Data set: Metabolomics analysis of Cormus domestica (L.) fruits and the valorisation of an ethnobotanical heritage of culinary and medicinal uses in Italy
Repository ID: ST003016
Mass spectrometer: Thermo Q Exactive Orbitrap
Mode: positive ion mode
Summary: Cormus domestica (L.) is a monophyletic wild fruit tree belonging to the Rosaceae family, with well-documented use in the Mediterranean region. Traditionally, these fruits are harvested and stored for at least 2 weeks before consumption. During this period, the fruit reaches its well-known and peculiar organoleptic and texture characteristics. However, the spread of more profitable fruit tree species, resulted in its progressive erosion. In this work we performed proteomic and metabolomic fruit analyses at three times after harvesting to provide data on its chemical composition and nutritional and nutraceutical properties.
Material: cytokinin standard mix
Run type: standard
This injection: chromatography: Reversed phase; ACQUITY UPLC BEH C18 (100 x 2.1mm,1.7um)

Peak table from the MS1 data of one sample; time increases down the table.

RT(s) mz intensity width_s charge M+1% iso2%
565 277.2249 6.4e5 3 - - -
565 282.1757 3.6e5 4 - - -
565 251.1640 1.3e6 3 1 19 -
565 152.0084 2.8e5 40 - - -
565 137.0596 6.2e5 3 - - -
565 312.2300 2.9e5 1 - - -
565 127.0750 2.7e5 2 - - -
566 214.2164 3.8e5 2 - - -
566 115.0384 3.5e5 2 - - -
566 239.1990 2.9e5 25 - - -
566 145.0494 2.0e6 85 - - -
566 299.2191 4.9e5 4 - - -
567 363.1112 1.6e6 2 - - -
567 191.1429 9.3e5 3 - - -
567 253.1772 6.5e5 5 - - -
567 352.2479 6.0e5 3 - - -
567 280.2634 3.4e5 13 - - -
567 108.9260 3.1e5 91 - - -
567 415.3029 3.0e5 8 - - -
567 338.2323 2.7e6 3 1 21 -
567 369.1283 1.3e6 2 - - -
567 310.2009 1.1e6 2 - - -
567 135.0803 1.0e6 3 - - -
567 223.0966 8.8e5 2 - - -
567 121.0283 6.3e5 3 - - -
567 407.2038 6.2e5 3 - - -
567 387.0777 5.8e5 2 - - -
567 395.1378 4.4e5 2 - - -
567 379.0834 4.4e5 2 - - -
567 75.2841 4.0e5 2 - - -
567 481.2041 3.7e5 2 - - -
567 118.0774 3.6e5 2 - - -
567 347.1340 3.3e5 1 - - -
567 569.3813 3.0e5 2 - - -
567 160.1201 2.8e5 2 - - -
567 207.1382 2.8e5 2 - - -
567 269.2474 2.7e6 3 1 19 -
567 160.1245 4.0e5 1 - - -
567 357.1649 3.7e5 2 - - -
567 286.2739 3.4e5 2 - - -
567 307.2034 3.1e5 2 - - -
568 165.9847 3.4e5 127 - - -
568 93.0545 1.0e6 294 - - -
568 195.1742 3.1e5 2 - - -
568 365.2296 5.5e5 5 - - -
569 211.1091 1.1e6 3 - - -
569 98.9840 1.7e6 4 - - -
569 351.0992 1.3e6 2 1 28 -
569 340.2610 7.9e5 3 - - -
569 91.0540 4.1e5 2 - - -
569 358.2008 3.6e5 2 - - -
569 131.0103 2.9e5 3 - - -
569 155.0467 2.7e5 3 - - -
569 326.2454 2.2e6 3 1 23 -
569 258.2791 1.6e6 3 1 17 -
569 312.2298 8.5e5 3 1 22 -
569 116.9900 3.6e5 15 - - -
569 305.1276 3.3e5 2 - - -
569 369.2607 3.0e5 4 - - -
570 271.2202 1.4e6 3 1 16 -
570 329.3161 7.9e5 3 - - -
570 683.3188 4.0e5 2 - - -
570 204.1416 3.8e5 3 - - -
570 141.9584 2.5e6 3 - - -
570 295.1668 1.4e6 3 1 25 -
570 315.1565 8.8e5 3 - - -
570 567.3061 5.1e5 2 - - -
570 350.2540 4.3e5 21 - - -
570 273.1590 4.2e5 3 - - -
570 341.2663 2.9e5 8 - - -
571 337.2349 8.4e5 3 - - -
571 613.2769 3.3e5 4 - - -
571 319.2240 2.7e5 15 - - -
571 207.0016 2.7e5 11 - - -
571 310.2009 1.6e6 3 - - -
571 255.1929 9.3e5 4 - - -
571 413.2871 4.5e5 3 - - -
571 115.0389 3.8e5 11 - - -
571 297.1463 3.1e5 2 - - -
571 121.0283 1.3e6 3 - - -
571 559.3239 1.0e6 2 1 34 -
571 379.0833 9.7e5 3 - - -
571 352.2479 8.9e5 3 - - -
571 407.2037 7.9e5 3 - - -
571 347.1336 5.9e5 2 - - -
571 481.2043 5.2e5 3 - - -
571 391.0731 4.5e5 2 - - -
571 143.0702 3.4e5 8 - - -
572 363.1112 2.8e6 3 1 21 -
572 369.1284 2.5e6 3 1 20 -
572 310.2351 2.4e6 3 1 19 -
572 288.2534 1.2e6 3 - - -
572 387.0777 1.1e6 3 1 20 68
572 395.1377 9.4e5 3 - - -
572 75.2841 6.6e5 3 - - -
572 243.1355 5.6e5 3 - - -
572 588.3871 5.4e5 2 - - -
572 195.0655 4.8e5 3 - - -
572 379.1600 4.5e5 2 - - -
572 381.0845 3.8e5 2 - - -
572 225.1850 2.7e5 5 - - -
572 284.2945 4.2e5 3 - - -
572 243.1953 3.7e5 3 - - -
572 257.2109 3.0e5 9 - - -
572 88.9524 2.8e5 68 - - -
572 265.1772 9.3e5 3 - - -
572 225.0908 4.1e5 3 - - -
572 177.1636 2.9e5 2 - - -
573 191.1792 1.4e6 3 - - -
573 268.2269 8.8e5 3 - - -
573 277.2136 7.7e5 6 - - -
573 551.3341 6.1e5 2 - - -
573 233.1898 3.5e5 3 - - -
573 127.0751 3.1e5 6 - - -
573 296.2586 5.1e5 2 - - -
573 143.0335 3.7e5 9 - - -
573 310.2738 3.5e5 3 - - -
573 280.2272 3.3e5 2 - - -
573 297.0493 2.8e5 7 - - -
573 374.3261 7.0e5 3 - - -
573 299.2194 3.8e5 4 - - -
574 281.2474 2.8e5 4 - - -
574 339.2503 8.2e5 3 - - -
575 279.1930 9.9e5 21 - - -
575 149.0058 5.2e5 85 - - -
575 116.9815 4.5e5 23 - - -
575 266.2089 3.2e5 2 - - -
576 332.2582 9.5e5 3 - - -
576 378.2485 8.5e5 3 - - -
576 337.1772 7.3e5 3 - - -
576 315.1954 7.2e5 3 - - -
576 399.1778 7.2e5 3 - - -
576 420.2954 4.4e5 2 - - -
576 259.1538 3.2e5 3 - - -
576 573.3182 3.1e5 1 - - -
576 346.2739 2.9e5 2 - - -
576 332.3310 1.4e6 3 1 27 -
576 318.2426 6.9e5 3 - - -
576 311.1398 4.6e5 2 - - -
577 267.1930 5.9e5 4 - - -
577 271.1903 4.7e5 3 - - -
577 223.2054 2.9e5 2 - - -
577 222.1826 2.1e6 3 1 13 -
577 291.1930 1.9e6 3 1 15 -
577 177.9806 1.8e6 42 - - -
577 377.2296 5.5e5 6 - - -
577 339.2141 3.8e5 8 - - -
577 143.0334 3.7e5 6 - - -
578 285.2423 1.5e6 3 1 19 -
578 271.2266 7.5e5 4 - - -
578 247.2266 2.8e5 6 - - -
578 395.2402 3.5e5 13 - - -
579 381.2248 3.5e5 4 - - -
579 270.2122 2.9e5 9 - - -
580 287.1981 1.6e6 3 1 20 -
580 265.2160 6.6e5 3 - - -
580 314.1857 4.0e5 2 - - -
580 191.1793 3.8e5 2 - - -
580 292.2039 3.0e5 1 - - -
581 275.1981 8.8e5 3 - - -
581 212.1432 4.9e5 2 - - -
581 399.2504 2.9e5 2 - - -
581 421.2324 5.8e5 2 - - -
581 297.2040 3.1e5 11 - - -
582 115.0388 3.5e5 4 - - -
582 303.1695 2.0e6 2 1 15 -
582 281.1875 1.1e6 2 - - -
582 235.1665 8.8e5 3 - - -
583 98.9840 3.2e5 5 - - -
583 213.1847 3.1e5 4 - - -
583 340.2614 2.8e5 2 - - -
583 225.1820 6.2e5 2 - - -
583 265.1773 1.2e6 3 - - -
583 425.2870 7.5e5 3 - - -
583 339.2504 5.7e5 3 - - -
584 279.2297 5.0e5 10 - - -
585 214.2163 5.9e5 2 - - -
585 149.0183 5.4e5 14 - - -
585 143.0336 3.5e5 12 - - -
585 326.3780 1.3e6 3 1 23 -
585 116.9835 1.0e6 2 - - -
585 255.2317 8.8e5 6 - - -
585 411.0935 7.0e5 3 - - -
585 290.9864 2.7e5 44 - - -
585 311.1617 2.5e6 2 1 15 -
585 363.1752 5.4e5 2 - - -
585 116.9814 4.1e5 8 - - -
585 331.1669 4.0e5 1 - - -
585 250.2139 3.3e5 2 - - -
586 318.2638 1.6e6 2 - - -
586 139.1116 1.3e6 3 - - -
586 315.1565 1.2e6 3 1 18 -
586 310.2374 1.1e6 3 - - -
586 228.2320 1.0e6 2 - - -
586 357.1583 8.0e5 2 - - -
586 255.1928 6.8e5 4 - - -
586 121.1010 6.7e5 3 - - -
586 259.1903 5.3e5 3 - - -
586 107.0491 4.9e5 3 - - -
586 302.2325 1.4e6 2 - - -
586 342.2224 1.1e6 3 - - -
586 293.1744 7.9e5 3 - - -
586 338.2321 7.1e5 4 - - -
586 334.2587 7.0e5 2 - - -
586 268.0824 6.7e5 2 - - -
586 450.3786 5.5e5 2 - - -
586 227.0859 3.9e5 2 - - -
586 114.9612 3.9e5 3 - - -
586 115.0388 3.2e5 10 - - -
586 389.1116 2.8e5 2 - - -
586 116.9900 3.6e5 8 - - -
586 455.3338 3.5e5 2 - - -
586 171.0234 3.5e5 2 - - -
586 327.2141 3.4e5 2 - - -
586 89.0596 2.9e5 25 - - -
587 107.0702 1.3e6 2 - - -
587 264.2532 9.7e5 2 - - -
587 206.1664 6.6e5 3 - - -
587 356.2381 3.3e5 2 - - -
587 247.2266 1.9e6 2 - - -
587 349.2347 1.5e6 6 1 26 -
587 165.0911 4.7e5 3 - - -
587 243.1354 4.3e5 3 - - -
587 245.0505 3.3e5 73 - - -
587 221.1535 3.3e5 3 - - -
587 309.2415 3.2e5 10 - - -
587 236.1129 3.0e5 3 - - -
587 224.0560 9.1e5 3 - - -
587 153.0902 3.0e5 7 - - -
588 371.2402 7.7e5 3 - - -
588 262.9160 2.8e5 90 - - -
588 335.2191 3.3e5 24 - - -
588 165.9877 3.6e5 23 - - -
589 332.2793 1.2e6 2 1 17 -
589 377.1908 6.5e5 2 - - -
589 371.1737 5.0e5 2 - - -
589 287.2216 2.6e6 2 1 20 -
589 325.1774 1.3e6 2 - - -
589 316.2482 8.3e5 2 - - -
589 391.1067 4.8e5 2 - - -
589 415.2662 4.6e5 2 - - -
589 425.2871 4.2e5 3 - - -
589 225.1820 4.6e5 2 - - -
589 369.1251 3.8e5 2 - - -
589 291.2527 3.8e5 2 - - -
589 308.2793 3.6e5 2 - - -
589 294.2119 2.8e5 4 - - -
590 151.0963 3.0e5 26 - - -
590 339.1929 2.9e5 1 - - -
590 300.2896 2.8e5 2 - - -
590 143.0702 8.1e5 4 - - -
590 423.2499 3.3e5 2 - - -
590 393.2609 1.1e6 4 1 29 -
590 330.3364 8.9e5 3 - - -
590 161.0806 7.5e5 3 - - -
590 311.1617 7.1e5 3 - - -
590 293.1745 6.8e5 3 - - -
590 175.0963 5.4e5 3 - - -
591 315.1565 2.6e6 3 1 20 -
591 305.2086 5.3e5 8 - - -
591 335.2789 4.6e5 2 - - -
591 352.3057 5.8e5 2 - - -
591 298.3466 4.6e5 2 - - -
591 396.3318 4.3e5 2 - - -
592 401.2871 2.1e6 2 1 22 -
592 427.3028 7.2e5 5 - - -
592 347.2191 4.9e5 9 - - -
592 312.1296 4.4e5 3 - - -
592 143.0336 3.3e5 10 - - -
592 421.2557 2.9e5 2 - - -
592 113.0960 9.5e5 29 - - -
592 297.2037 8.0e5 3 - - -
592 269.2085 2.4e6 3 1 15 -
592 315.2293 5.2e5 4 - - -
592 247.2266 4.4e5 2 - - -
592 379.1135 4.2e5 4 - - -
592 440.3579 3.8e5 2 - - -
592 270.3154 3.7e5 2 - - -
593 395.2766 1.2e6 4 1 24 -
593 226.1588 1.2e6 3 1 21 -
593 445.3133 1.1e6 2 1 28 -
593 266.2478 5.3e5 2 - - -
593 317.2085 8.6e5 9 - - -
593 369.1616 3.9e5 3 - - -
593 361.2218 2.9e5 3 - - -
593 323.1979 1.3e6 3 1 27 -
593 301.2158 6.3e5 3 - - -
593 489.3394 5.4e5 2 - - -
593 286.3103 4.8e5 3 - - -
593 462.3058 3.6e5 2 - - -
593 484.3842 3.6e5 2 - - -
594 441.1883 1.0e6 3 1 27 -
594 329.1592 4.1e5 2 - - -
594 493.2018 3.0e5 1 - - -
594 448.2902 2.8e5 2 - - -
594 141.9584 1.9e6 16 - - -
594 533.3656 2.7e5 2 - - -
594 116.9815 4.6e5 10 - - -
595 293.1511 7.7e5 3 - - -
595 361.2346 6.4e5 3 - - -
595 271.1691 5.2e5 2 - - -
595 351.1928 7.4e5 3 - - -
595 329.2105 5.6e5 2 - - -
596 371.3265 2.6e6 2 1 24 -
596 345.2035 3.2e5 5 - - -
596 291.1930 1.9e6 3 1 17 -
596 405.2608 7.1e5 3 - - -
596 313.2736 6.5e5 3 - - -
596 391.1068 2.9e5 2 - - -
596 317.1850 5.1e5 2 - - -
597 149.0231 2.0e6 4 - - -
597 449.2870 6.5e5 2 - - -
597 357.3472 4.4e5 3 - - -
597 319.1464 3.4e5 2 - - -
597 115.0387 3.3e5 8 - - -
597 489.3395 2.9e5 2 - - -
597 411.2715 5.2e5 4 - - -
597 493.3131 3.7e5 2 - - -
598 149.0062 4.6e5 4 - - -
598 206.0446 2.7e5 22 - - -
598 400.3420 3.7e5 2 - - -
598 143.0333 2.8e5 6 - - -
599 315.2293 1.3e6 2 1 23 -
599 341.2297 5.7e5 2 - - -
599 372.3470 5.6e5 3 - - -
599 281.2086 4.4e5 14 - - -
599 385.2559 3.8e5 2 - - -
599 143.0340 3.0e5 11 - - -
599 297.2038 5.9e5 3 - - -
599 353.2086 4.1e5 2 - - -
600 293.2086 1.6e6 3 1 19 -
600 271.2266 3.8e5 4 - - -
600 132.1018 2.8e5 40 - - -
600 591.2713 1.0e6 5 1 45 -
600 267.1929 4.7e5 3 - - -
600 320.2558 1.2e6 2 1 22 -
601 149.0063 5.5e5 6 - - -
601 317.1850 3.7e5 2 - - -
601 280.2634 3.7e5 4 - - -
601 303.1929 3.2e5 4 - - -
601 115.0388 2.8e5 13 - - -
601 149.0231 2.0e6 5 1 10 -
601 373.1619 1.4e6 4 1 23 -
601 351.2503 1.0e6 18 - - -
601 249.1823 1.3e6 3 - - -
601 279.1929 9.5e5 3 - - -
601 351.1799 5.0e5 4 - - -
602 149.0063 4.8e5 6 - - -
602 725.3656 2.8e5 2 - - -
602 319.2242 1.2e6 4 1 23 -
602 428.3732 3.9e5 2 - - -
603 283.2242 2.2e6 4 1 17 -
603 214.2163 2.9e5 1 - - -
604 228.2320 9.8e5 2 - - -
604 250.2139 6.0e5 2 - - -
604 371.2766 3.9e5 4 - - -
604 329.1721 3.1e5 8 - - -
604 415.3027 3.4e5 5 - - -
605 149.0069 5.4e5 3 - - -
605 307.1883 3.2e5 5 - - -
605 307.2243 2.0e6 4 1 14 -
605 301.2137 7.1e5 3 - - -
605 285.2423 5.8e5 7 - - -
606 305.2449 7.1e5 50 - - -
606 149.0062 5.4e5 7 - - -
606 367.2817 6.1e5 3 - - -
606 311.2191 5.1e5 3 - - -
606 269.2086 1.1e6 3 - - -
607 141.0907 3.5e5 5 - - -
607 527.3915 3.4e5 2 - - -
607 522.4363 3.0e5 2 - - -
607 333.2761 4.8e5 2 - - -
607 239.1978 3.6e5 2 - - -
608 321.2399 1.8e6 4 1 18 -
608 293.2086 1.5e6 3 1 19 -
608 395.2766 1.1e6 3 1 21 -
608 313.2735 7.4e5 5 - - -
608 299.2580 4.0e5 4 - - -
608 271.2266 3.7e5 3 - - -
609 253.2139 6.4e5 4 - - -
609 333.1706 4.4e5 3 - - -
609 149.0061 4.6e5 4 - - -
609 355.1523 1.2e6 3 - - -
609 201.0729 2.9e5 43 - - -
610 141.9584 1.8e6 11 - - -
610 283.2242 1.3e6 3 - - -
610 274.1588 3.3e5 2 - - -
610 358.3677 6.8e5 3 - - -
610 149.0231 1.7e6 9 - - -
610 365.1933 7.2e5 2 - - -
611 309.2410 1.1e6 8 1 18 -
611 485.1123 9.5e5 3 1 35 24
611 349.1823 3.4e5 24 - - -
611 313.2136 5.7e5 3 - - -
611 327.2506 7.1e5 3 - - -
611 371.2765 5.1e5 3 - - -
612 379.2452 7.9e5 3 - - -
612 165.9876 3.1e5 8 - - -
612 427.2453 8.2e5 2 - - -
612 235.2054 7.7e5 4 - - -
